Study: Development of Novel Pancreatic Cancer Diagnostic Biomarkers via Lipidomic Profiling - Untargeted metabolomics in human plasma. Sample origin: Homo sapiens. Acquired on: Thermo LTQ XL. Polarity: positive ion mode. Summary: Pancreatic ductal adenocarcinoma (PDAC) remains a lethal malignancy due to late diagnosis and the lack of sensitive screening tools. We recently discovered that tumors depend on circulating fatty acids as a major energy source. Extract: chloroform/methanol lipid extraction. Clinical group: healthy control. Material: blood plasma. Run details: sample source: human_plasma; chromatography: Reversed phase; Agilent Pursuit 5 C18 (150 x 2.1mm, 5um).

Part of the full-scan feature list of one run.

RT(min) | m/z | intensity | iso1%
0.18 | 191.022 | 3.6e5 | -
0.35 | 121.121 | 3.5e7 | -
0.35 | 171.098 | 3.5e5 | -
0.43 | 115.036 | 4.4e5 | -
0.62 | 171.098 | 3.6e5 | -
0.64 | 191.022 | 3.4e5 | -
0.75 | 191.022 | 3.1e5 | -
0.76 | 195.035 | 3.7e5 | -
0.86 | 121.121 | 3.6e7 | -
0.86 | 62.067 | 4.6e5 | -
0.87 | 115.036 | 4.3e5 | -
0.88 | 191.022 | 3.6e5 | -
0.98 | 171.098 | 4.4e5 | -
1.01 | 195.035 | 4.7e5 | -
1.01 | 62.067 | 4.0e5 | -
1.05 | 103.111 | 1.8e7 | -
1.08 | 138.906 | 1.7e6 | -
1.08 | 140.903 | 1.1e6 | -
1.08 | 256.819 | 9.5e5 | -
1.11 | 80.947 | 2.1e6 | -
1.11 | 96.921 | 1.1e6 | -
1.11 | 204.122 | 8.3e5 | -
1.12 | 162.112 | 2.6e6 | -
1.12 | 114.066 | 1.4e6 | -
1.14 | 116.070 | 1.3e6 | -
1.16 | 83.046 | 7.9e6 | -
1.18 | 216.922 | 1.8e6 | -
1.18 | 136.047 | 1.4e6 | -
1.19 | 281.171 | 2.6e6 | -
1.19 | 115.036 | 1.7e6 | -
1.20 | 203.051 | 8.3e6 | -
1.20 | 219.025 | 3.2e6 | -
1.21 | 140.067 | 1.5e6 | -
1.21 | 271.039 | 1.1e6 | -
1.24 | 90.976 | 4.4e6 | -
1.24 | 158.963 | 3.6e6 | -
1.24 | 226.950 | 3.1e6 | -
1.24 | 217.104 | 1.6e6 | -
1.24 | 174.937 | 9.5e5 | -
1.25 | 118.086 | 3.2e6 | -
